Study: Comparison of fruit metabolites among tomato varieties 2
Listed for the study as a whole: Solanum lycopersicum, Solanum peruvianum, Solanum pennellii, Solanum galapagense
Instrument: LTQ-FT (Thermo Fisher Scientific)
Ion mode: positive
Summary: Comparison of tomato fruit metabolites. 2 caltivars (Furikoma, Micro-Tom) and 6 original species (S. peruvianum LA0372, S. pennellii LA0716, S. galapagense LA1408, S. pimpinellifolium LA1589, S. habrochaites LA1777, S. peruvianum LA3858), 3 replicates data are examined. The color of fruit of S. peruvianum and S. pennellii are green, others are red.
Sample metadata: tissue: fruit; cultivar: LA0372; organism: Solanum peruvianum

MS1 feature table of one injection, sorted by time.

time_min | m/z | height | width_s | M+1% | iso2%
11.50 | 236.184 | 3.1e4 | 24 | - | -
11.50 | 198.185 | 1.2e4 | 12 | - | -
11.50 | 239.212 | 6.9e3 | 16 | - | -
11.57 | 607.264 | 4.7e3 | 31 | - | -
11.60 | 176.055 | 3.0e4 | 13 | - | -
11.63 | 198.185 | 1.2e4 | 24 | - | -
11.66 | 810.877 | 1.1e4 | 134 | - | -
11.66 | 279.159 | 7.7e3 | 13 | - | -
11.66 | 287.222 | 6.3e3 | 15 | - | -
11.66 | 295.267 | 5.8e3 | 29 | - | -
11.69 | 268.104 | 9.3e3 | 13 | - | -
11.69 | 324.206 | 8.6e3 | 9 | - | -
11.69 | 469.347 | 5.1e3 | 16 | - | -
11.72 | 420.124 | 2.3e4 | 11 | - | -
11.72 | 195.088 | 1.7e4 | 29 | - | -
11.72 | 173.128 | 9.1e3 | 14 | - | -
11.72 | 380.042 | 6.2e3 | 52 | - | -
11.75 | 207.159 | 1.0e4 | 13 | - | -
11.75 | 142.097 | 1.0e4 | 20 | - | -
11.75 | 1495.766 | 6.4e3 | 33 | - | -
11.78 | 376.041 | 1.8e4 | 52 | - | -
11.81 | 383.144 | 2.5e4 | 13 | - | -
11.81 | 241.154 | 1.3e4 | 11 | - | -
11.81 | 193.082 | 1.2e4 | 7 | - | -
11.81 | 284.134 | 1.1e4 | 14 | - | -
11.81 | 612.207 | 9.1e3 | 92 | - | -
11.81 | 204.087 | 4.9e3 | 12 | - | -
11.84 | 339.158 | 5.8e3 | 11 | - | -
11.87 | 173.128 | 4.5e4 | 9 | - | -
11.87 | 470.356 | 8.8e3 | 45 | - | -
11.87 | 545.943 | 7.5e3 | 11 | - | -
11.87 | 236.164 | 5.2e3 | 14 | - | -
11.90 | 236.184 | 2.8e4 | 9 | - | -
11.90 | 319.150 | 1.8e4 | 5 | - | -
11.90 | 610.210 | 1.1e4 | 25 | - | -
11.90 | 224.186 | 9.1e3 | 26 | - | -
11.90 | 610.301 | 4.8e3 | 9 | - | -
11.93 | 241.155 | 1.4e4 | 16 | - | -
11.93 | 811.377 | 4.6e3 | 24 | - | -
11.96 | 266.233 | 2.0e4 | 9 | - | -
11.99 | 195.088 | 1.7e4 | 30 | - | -
11.99 | 551.852 | 6.5e3 | 13 | - | -
12.02 | 268.104 | 3.8e4 | 11 | - | -
12.02 | 249.206 | 3.4e4 | 13 | - | -
12.02 | 610.273 | 2.0e4 | 13 | - | -
12.05 | 205.082 | 3.8e4 | 11 | - | -
12.05 | 570.192 | 2.8e4 | 7 | - | -
12.05 | 369.129 | 2.7e4 | 7 | - | -
12.05 | 223.108 | 1.9e4 | 7 | - | -
12.05 | 903.936 | 1.8e4 | 11 | 84 | -
12.05 | 198.185 | 1.0e4 | 12 | - | -
12.05 | 753.067 | 5.6e3 | 11 | - | -
12.08 | 392.129 | 2.7e4 | 9 | - | -
12.08 | 375.103 | 2.0e4 | 11 | - | -
12.08 | 796.326 | 1.2e4 | 14 | - | -
12.08 | 233.113 | 5.7e3 | 9 | - | -
12.14 | 455.151 | 4.0e4 | 6 | - | -
12.14 | 328.125 | 3.7e4 | 8 | - | -
12.14 | 526.202 | 3.3e4 | 6 | - | -
12.16 | 269.101 | 1.3e4 | 6 | - | -
12.16 | 384.148 | 1.2e4 | 6 | - | -
12.16 | 176.092 | 7.3e3 | 6 | - | -
12.16 | 469.347 | 4.8e3 | 19 | - | -
12.18 | 610.294 | 8.3e3 | 62 | - | -
12.18 | 378.080 | 8.0e3 | 13 | - | -
12.24 | 380.300 | 1.6e4 | 8 | - | -
12.24 | 626.263 | 1.3e4 | 8 | - | -
12.24 | 295.267 | 5.4e3 | 16 | - | -
12.27 | 249.205 | 2.9e4 | 13 | - | -
12.27 | 540.945 | 2.2e4 | 19 | - | -
12.27 | 812.417 | 9.7e3 | 17 | - | -
12.30 | 179.118 | 2.7e4 | 10 | - | -
12.34 | 333.118 | 3.5e4 | 8 | - | -
12.37 | 294.264 | 2.8e4 | 100 | - | -
12.37 | 143.118 | 1.2e4 | 9 | - | -
12.40 | 609.289 | 1.9e4 | 22 | - | -
12.40 | 324.207 | 1.1e4 | 43 | - | -
12.40 | 207.159 | 1.0e4 | 39 | - | -
12.43 | 249.206 | 3.4e4 | 31 | - | -
12.43 | 296.116 | 2.1e4 | 7 | - | -
12.46 | 819.411 | 6.5e3 | 33 | - | -
12.46 | 294.261 | 5.2e3 | 11 | - | -
12.49 | 239.212 | 7.2e3 | 25 | - | -
12.52 | 266.232 | 2.4e4 | 7 | - | -
12.52 | 195.088 | 1.5e4 | 9 | - | -
12.55 | 142.097 | 1.5e4 | 52 | - | -
12.55 | 253.128 | 1.2e4 | 8 | - | -
12.55 | 391.284 | 1.1e4 | 44 | - | -
12.58 | 540.611 | 3.5e4 | 195 | - | -
12.58 | 198.185 | 1.1e4 | 28 | - | -
12.58 | 811.435 | 4.3e3 | 33 | - | -
12.62 | 324.207 | 1.1e4 | 18 | - | -
12.62 | 812.418 | 9.8e3 | 30 | - | -
12.62 | 1146.750 | 9.0e3 | 33 | - | -
12.62 | 1139.646 | 5.0e3 | 12 | - | -
12.65 | 143.118 | 1.1e4 | 24 | - | -
12.65 | 540.603 | 7.9e3 | 22 | - | -
12.72 | 609.290 | 2.1e4 | 17 | - | -
12.72 | 195.088 | 1.9e4 | 29 | - | -
12.72 | 346.113 | 1.2e4 | 6 | - | -
12.72 | 268.061 | 8.9e3 | 81 | - | -
12.72 | 1118.682 | 3.9e3 | 33 | - | -
12.75 | 551.852 | 6.8e3 | 28 | - | -
12.79 | 308.000 | 1.1e4 | 77 | - | -
12.79 | 810.446 | 5.7e3 | 12 | - | -
12.83 | 324.207 | 1.0e4 | 10 | - | -
12.83 | 143.118 | 9.1e3 | 19 | - | -
12.83 | 267.236 | 4.7e3 | 17 | - | -
12.83 | 1101.630 | 4.5e3 | 17 | - | -
12.83 | 380.042 | 4.5e3 | 19 | - | -
12.86 | 221.092 | 1.9e4 | 8 | - | -
12.89 | 538.127 | 3.8e4 | 8 | - | -
12.89 | 1147.751 | 4.6e3 | 15 | - | -
12.93 | 249.206 | 3.3e4 | 31 | - | -
12.93 | 198.185 | 1.2e4 | 33 | - | -
12.96 | 541.281 | 1.4e4 | 78 | - | -
12.96 | 378.055 | 4.2e3 | 16 | - | -
13.00 | 469.353 | 2.4e4 | 138 | - | -
13.00 | 610.273 | 2.2e4 | 105 | - | -
13.00 | 1118.720 | 1.8e4 | 128 | - | -
13.00 | 819.414 | 7.6e3 | 27 | - | -
13.03 | 179.118 | 4.1e4 | 6 | - | -
13.03 | 540.946 | 3.5e4 | 111 | - | -
13.03 | 250.209 | 4.8e3 | 17 | - | -
13.10 | 811.337 | 4.9e3 | 10 | - | -
13.13 | 266.232 | 2.6e4 | 20 | - | -
13.20 | 381.035 | 1.5e4 | 145 | - | -
13.20 | 324.207 | 1.2e4 | 55 | - | -
13.23 | 376.041 | 1.7e4 | 26 | - | -
13.27 | 199.029 | 5.1e3 | 22 | - | -
13.27 | 810.445 | 4.0e3 | 28 | - | -
13.30 | 369.139 | 2.7e4 | 7 | - | -
13.30 | 221.092 | 2.4e4 | 7 | - | -
13.33 | 142.098 | 1.9e4 | 14 | - | -
13.33 | 300.108 | 1.2e4 | 8 | - | -
13.33 | 271.075 | 9.9e3 | 8 | - | -
13.36 | 224.186 | 8.5e3 | 83 | - | -
13.36 | 811.017 | 4.2e3 | 13 | - | -
13.39 | 551.853 | 6.9e3 | 17 | - | -
13.39 | 607.264 | 5.8e3 | 13 | - | -
13.43 | 266.232 | 2.7e4 | 27 | - | -
13.43 | 343.102 | 2.6e4 | 9 | - | -
13.43 | 309.997 | 8.6e3 | 28 | - | -
13.43 | 239.212 | 6.1e3 | 36 | - | -
13.47 | 249.206 | 3.4e4 | 55 | - | -
13.47 | 236.114 | 6.4e3 | 17 | - | -
13.50 | 382.029 | 1.1e4 | 91 | - | -
13.50 | 143.118 | 1.1e4 | 32 | - | -
13.50 | 469.347 | 4.3e3 | 19 | - | -
13.61 | 207.159 | 1.1e4 | 87 | - | -
13.64 | 198.185 | 1.6e4 | 79 | - | -
13.64 | 380.041 | 5.2e3 | 50 | - | -
13.68 | 252.217 | 9.4e3 | 16 | - | -
13.68 | 1146.751 | 7.7e3 | 37 | - | -
13.71 | 266.232 | 3.0e4 | 30 | - | -
13.71 | 376.041 | 1.9e4 | 22 | - | -
13.71 | 811.379 | 5.7e3 | 44 | - | -
13.74 | 278.222 | 5.2e4 | 8 | - | -
13.74 | 160.128 | 2.7e4 | 8 | - | -
13.74 | 609.289 | 2.0e4 | 35 | - | -
13.74 | 391.284 | 1.2e4 | 45 | - | -
13.74 | 239.212 | 9.3e3 | 35 | - | -
13.74 | 753.064 | 5.5e3 | 25 | - | -
13.78 | 1495.763 | 8.7e3 | 22 | - | -
13.81 | 309.998 | 9.5e3 | 41 | - | -
13.85 | 236.114 | 9.1e3 | 16 | - | -
13.85 | 287.221 | 6.4e3 | 35 | - | -
13.85 | 551.853 | 4.9e3 | 23 | - | -
13.85 | 143.060 | 4.1e3 | 12 | - | -
13.88 | 541.281 | 1.2e4 | 23 | - | -
13.88 | 355.102 | 7.6e3 | 12 | - | -
13.88 | 415.198 | 4.8e3 | 14 | - | -
13.91 | 540.611 | 3.0e4 | 26 | - | -
13.91 | 381.035 | 1.6e4 | 69 | - | -
13.91 | 834.905 | 3.6e3 | 12 | - | -
13.95 | 142.097 | 2.5e4 | 41 | - | -
13.95 | 625.275 | 5.9e3 | 15 | - | -
13.98 | 249.206 | 3.1e4 | 27 | - | -
13.98 | 347.189 | 1.3e4 | 10 | - | -
13.98 | 609.298 | 1.0e4 | 43 | - | -
13.98 | 199.029 | 7.5e3 | 21 | - | -
13.98 | 378.046 | 4.0e3 | 17 | - | -
14.01 | 236.185 | 4.9e3 | 8 | - | -
14.05 | 607.259 | 4.0e4 | 10 | - | -
14.05 | 252.217 | 1.1e4 | 38 | - | -
14.09 | 142.097 | 2.3e4 | 10 | - | -
14.09 | 378.042 | 6.7e3 | 50 | - | -
14.12 | 236.184 | 4.2e4 | 50 | - | -
14.12 | 540.611 | 2.9e4 | 25 | - | -
14.12 | 195.088 | 1.1e4 | 18 | - | -
14.18 | 378.027 | 1.8e4 | 11 | - | -
14.18 | 810.376 | 1.5e4 | 249 | - | -
14.24 | 414.284 | 3.4e4 | 9 | - | -
14.27 | 207.110 | 3.4e4 | 9 | - | -
14.27 | 1103.698 | 1.3e4 | 28 | - | -
14.27 | 207.159 | 1.0e4 | 26 | - | -
14.33 | 208.116 | 1.8e4 | 10 | - | -
14.36 | 540.946 | 2.7e4 | 7 | - | -
14.41 | 818.410 | 1.9e4 | 111 | - | -
14.45 | 266.659 | 4.6e4 | 5 | - | -
14.45 | 195.088 | 1.9e4 | 18 | - | -
14.48 | 142.097 | 4.0e4 | 47 | - | -
14.50 | 283.121 | 3.3e4 | 7 | - | -
14.52 | 249.206 | 3.2e4 | 22 | - | -
14.52 | 787.228 | 2.3e4 | 11 | 45 | -
14.52 | 309.997 | 1.1e4 | 15 | - | -
14.57 | 294.264 | 2.8e4 | 8 | - | -
14.60 | 236.164 | 5.7e3 | 23 | - | -
14.63 | 469.353 | 2.3e4 | 34 | - | -
14.66 | 236.184 | 4.1e4 | 25 | - | -
14.66 | 266.142 | 2.0e4 | 7 | - | -
14.66 | 610.210 | 9.2e3 | 37 | - | -
14.69 | 294.264 | 2.6e4 | 39 | - | -
14.69 | 381.035 | 1.5e4 | 69 | - | -
14.69 | 198.185 | 1.4e4 | 35 | - | -
14.69 | 818.912 | 1.3e4 | 43 | - | -
14.72 | 266.232 | 2.9e4 | 36 | - | -
14.72 | 541.281 | 1.4e4 | 65 | - | -
14.75 | 507.170 | 2.8e4 | 8 | - | -
14.75 | 525.200 | 1.4e4 | 8 | - | -
14.75 | 378.046 | 5.1e3 | 41 | - | -
14.79 | 415.197 | 4.9e3 | 12 | - | -
14.82 | 388.123 | 4.3e4 | 8 | - | -
14.82 | 195.088 | 1.6e4 | 42 | - | -
14.82 | 810.377 | 1.3e4 | 90 | - | -
14.82 | 217.040 | 5.7e3 | 20 | - | -
14.85 | 327.107 | 1.9e4 | 8 | - | -
14.89 | 812.417 | 9.2e3 | 48 | - | -
14.92 | 540.611 | 3.7e4 | 87 | - | -
14.92 | 1146.748 | 8.8e3 | 18 | - | -
14.92 | 236.114 | 7.8e3 | 23 | - | -
14.96 | 249.206 | 3.2e4 | 32 | - | -
15.02 | 517.154 | 4.8e4 | 8 | - | -
15.02 | 207.159 | 1.1e4 | 30 | - | -
15.05 | 250.209 | 5.4e3 | 12 | - | -
15.09 | 379.038 | 4.9e4 | 50 | - | -
15.09 | 607.264 | 5.2e3 | 20 | - | -
15.12 | 266.232 | 2.7e4 | 20 | - | -
15.12 | 143.118 | 1.0e4 | 26 | - | -
15.19 | 332.134 | 5.0e4 | 10 | - | -
15.22 | 142.097 | 3.1e4 | 18 | - | -
15.26 | 236.184 | 4.7e4 | 24 | - | -
15.26 | 324.207 | 1.4e4 | 47 | - | -
15.26 | 309.998 | 1.1e4 | 45 | - | -
15.29 | 382.029 | 1.4e4 | 83 | - | -
15.29 | 391.284 | 1.0e4 | 97 | - | -
15.36 | 266.232 | 2.9e4 | 33 | 21 | -
15.36 | 195.088 | 1.6e4 | 11 | - | -
15.36 | 308.000 | 1.3e4 | 78 | - | -
15.36 | 235.183 | 6.4e3 | 25 | - | -
15.40 | 377.041 | 4.8e4 | 44 | - | -
15.40 | 359.097 | 2.8e4 | 9 | - | -
15.40 | 1103.700 | 1.0e4 | 82 | - | -
15.43 | 505.154 | 1.8e4 | 11 | - | -
15.43 | 252.217 | 1.3e4 | 86 | - | -
15.43 | 540.602 | 6.5e3 | 20 | - | -
15.47 | 142.097 | 3.8e4 | 33 | - | -
15.47 | 594.220 | 1.0e4 | 14 | - | -
15.47 | 551.351 | 8.6e3 | 25 | - | -
15.51 | 284.206 | 4.6e4 | 11 | - | -
15.51 | 294.264 | 2.8e4 | 74 | - | -
15.51 | 522.181 | 2.0e4 | 11 | - | -
15.54 | 343.102 | 1.3e4 | 18 | - | -
15.54 | 143.118 | 1.1e4 | 25 | - | -
15.64 | 1119.723 | 1.5e4 | 112 | - | -
15.64 | 309.997 | 1.2e4 | 10 | - | -
15.67 | 151.075 | 3.2e4 | 10 | - | -
15.67 | 1124.678 | 9.9e3 | 93 | - | -
15.70 | 531.170 | 2.9e4 | 8 | - | -
15.70 | 469.353 | 2.3e4 | 56 | - | -
15.77 | 565.248 | 4.3e4 | 8 | - | -
15.77 | 298.186 | 1.3e4 | 10 | - | -
15.81 | 142.098 | 3.4e4 | 8 | - | -
15.81 | 340.160 | 2.7e4 | 8 | - | -
15.81 | 505.154 | 2.4e4 | 6 | - | -
15.84 | 236.114 | 1.0e4 | 43 | - | -
15.88 | 612.207 | 8.3e3 | 54 | - | -
15.91 | 491.173 | 4.8e4 | 8 | - | -
15.95 | 295.267 | 3.4e3 | 11 | - | -
15.98 | 362.144 | 3.2e4 | 10 | - | -
15.98 | 195.088 | 1.8e4 | 57 | - | -
16.02 | 384.129 | 2.0e4 | 8 | - | -
16.02 | 382.029 | 8.9e3 | 17 | - | -
16.02 | 540.590 | 4.3e3 | 23 | - | -
16.05 | 266.232 | 2.7e4 | 14 | - | -
16.05 | 470.357 | 7.6e3 | 62 | - | -
16.09 | 377.041 | 5.1e4 | 75 | - | -
16.09 | 236.184 | 4.4e4 | 6 | - | -
16.09 | 428.176 | 4.2e4 | 8 | - | -
16.09 | 249.206 | 3.3e4 | 35 | - | -
16.09 | 411.149 | 1.9e4 | 6 | - | -
16.12 | 142.097 | 4.3e4 | 41 | - | -
16.12 | 340.160 | 2.9e4 | 14 | - | -
16.12 | 431.154 | 2.4e4 | 8 | - | -
16.12 | 143.118 | 1.1e4 | 39 | - | -
16.12 | 379.031 | 3.9e3 | 12 | - | -
16.15 | 517.155 | 4.2e4 | 10 | - | -
16.15 | 236.184 | 4.1e4 | 43 | - | -
16.19 | 469.353 | 2.2e4 | 28 | - | -
16.22 | 249.206 | 2.9e4 | 15 | - | -
16.22 | 610.273 | 2.3e4 | 133 | - | -
16.22 | 198.185 | 1.6e4 | 64 | - | -
16.22 | 252.217 | 1.2e4 | 32 | - | -
16.22 | 199.029 | 9.1e3 | 28 | - | -
16.22 | 540.938 | 6.0e3 | 16 | - | -
16.22 | 279.159 | 5.2e3 | 12 | - | -
16.26 | 266.232 | 3.0e4 | 30 | - | -
16.30 | 266.229 | 4.3e3 | 12 | - | -
16.33 | 810.933 | 7.1e3 | 16 | - | -
16.36 | 375.128 | 4.3e4 | 8 | - | -
16.36 | 818.411 | 1.9e4 | 134 | - | -
16.39 | 236.184 | 3.9e4 | 12 | - | -
16.39 | 378.046 | 6.1e3 | 14 | - | -
16.42 | 378.042 | 7.7e3 | 120 | - | -
16.49 | 462.233 | 4.8e4 | 8 | - | -
16.52 | 376.042 | 1.9e4 | 31 | - | -
16.55 | 812.420 | 8.1e3 | 11 | - | -
16.58 | 143.118 | 1.6e4 | 15 | - | -
16.58 | 610.210 | 1.2e4 | 27 | - | -
16.58 | 376.045 | 7.0e3 | 9 | - | -
16.64 | 207.147 | 3.2e4 | 14 | - | -
16.64 | 810.878 | 1.3e4 | 135 | - | -
16.67 | 455.347 | 4.0e4 | 8 | - | -
16.67 | 450.196 | 3.4e4 | 7 | - | -
16.69 | 207.151 | 2.3e4 | 10 | - | -
16.75 | 340.139 | 5.3e4 | 7 | - | -
16.78 | 204.086 | 2.6e4 | 6 | - | -
16.78 | 235.182 | 2.0e4 | 7 | - | -
16.78 | 195.088 | 1.9e4 | 53 | - | -
16.81 | 393.139 | 1.8e4 | 7 | - | -
16.81 | 143.118 | 1.2e4 | 31 | - | -
16.84 | 378.039 | 2.3e4 | 180 | - | -
16.84 | 381.035 | 1.9e4 | 76 | - | -
16.84 | 198.185 | 1.2e4 | 15 | - | -
16.87 | 266.233 | 3.1e4 | 110 | - | -
16.87 | 239.212 | 1.2e4 | 81 | - | -
16.87 | 541.280 | 8.7e3 | 11 | - | -
16.90 | 325.149 | 4.6e4 | 7 | - | -
16.90 | 433.170 | 1.7e4 | 7 | - | -
16.93 | 469.353 | 2.6e4 | 50 | - | -
16.93 | 519.170 | 1.9e4 | 10 | - | -
16.97 | 536.197 | 3.9e4 | 10 | - | -
16.97 | 548.197 | 2.0e4 | 6 | - | -
17.00 | 362.144 | 4.1e4 | 8 | - | -
17.00 | 348.165 | 3.4e4 | 8 | - | -
17.00 | 315.108 | 1.4e4 | 12 | - | -
17.00 | 252.217 | 1.3e4 | 50 | - | -
17.00 | 612.207 | 1.1e4 | 10 | - | -
17.03 | 1118.722 | 2.1e4 | 67 | - | -
17.03 | 1101.659 | 9.1e3 | 15 | - | -
17.10 | 174.149 | 5.1e4 | 8 | - | -
17.10 | 198.185 | 1.5e4 | 49 | - | -
17.10 | 609.240 | 5.3e3 | 17 | - | -
17.13 | 142.097 | 4.8e4 | 53 | - | -
17.13 | 1103.700 | 1.1e4 | 71 | - | -
17.16 | 343.102 | 3.9e4 | 10 | - | -
17.16 | 549.246 | 3.6e4 | 10 | - | -
17.16 | 610.294 | 8.4e3 | 58 | - | -
17.20 | 1123.676 | 1.4e4 | 79 | - | -
17.20 | 387.201 | 1.3e4 | 12 | - | -
17.20 | 207.159 | 1.3e4 | 16 | - | -
17.20 | 224.185 | 9.2e3 | 18 | - | -
17.20 | 199.029 | 6.7e3 | 20 | - | -
17.23 | 236.184 | 3.8e4 | 8 | - | -
17.23 | 325.092 | 3.1e4 | 28 | - | -
17.23 | 551.270 | 2.9e4 | 12 | - | -
17.23 | 405.139 | 2.8e4 | 10 | - | -
17.23 | 317.123 | 2.2e4 | 10 | - | -
17.27 | 324.207 | 1.0e4 | 58 | - | -
17.34 | 612.208 | 8.9e3 | 32 | - | -
17.37 | 302.106 | 2.6e4 | 8 | - | -
17.37 | 810.935 | 8.3e3 | 58 | - | -
17.41 | 391.284 | 9.7e3 | 46 | - | -
17.41 | 607.264 | 5.9e3 | 21 | - | -
17.41 | 811.377 | 5.9e3 | 31 | - | -
17.48 | 327.107 | 4.8e4 | 6 | - | -
17.48 | 609.290 | 2.3e4 | 128 | - | -
17.48 | 1124.679 | 9.2e3 | 33 | - | -
17.48 | 1101.661 | 7.7e3 | 17 | - | -
17.51 | 249.206 | 3.1e4 | 27 | - | -
17.51 | 382.029 | 1.1e4 | 23 | - | -
17.51 | 811.436 | 8.1e3 | 23 | - | -
17.58 | 609.299 | 8.9e3 | 48 | - | -
17.61 | 195.088 | 1.3e4 | 20 | - | -
17.61 | 1120.729 | 6.9e3 | 20 | - | -
17.61 | 540.935 | 4.7e3 | 18 | - | -
17.65 | 377.041 | 5.1e4 | 14 | - | -
17.65 | 236.184 | 4.9e4 | 18 | - | -
17.65 | 506.187 | 3.0e4 | 8 | - | -
17.65 | 167.070 | 2.5e4 | 8 | - | -
17.68 | 857.416 | 2.6e4 | 8 | - | -
17.68 | 378.039 | 2.1e4 | 32 | - | -
17.68 | 541.281 | 1.5e4 | 44 | - | -
17.71 | 818.411 | 1.7e4 | 67 | - | -
17.71 | 786.427 | 9.6e3 | 11 | - | -
17.75 | 142.097 | 4.9e4 | 27 | - | -
17.75 | 621.791 | 1.1e4 | 15 | - | -
17.75 | 309.998 | 1.1e4 | 65 | - | -
17.81 | 355.108 | 3.7e4 | 15 | - | -
17.81 | 249.206 | 3.3e4 | 11 | - | -
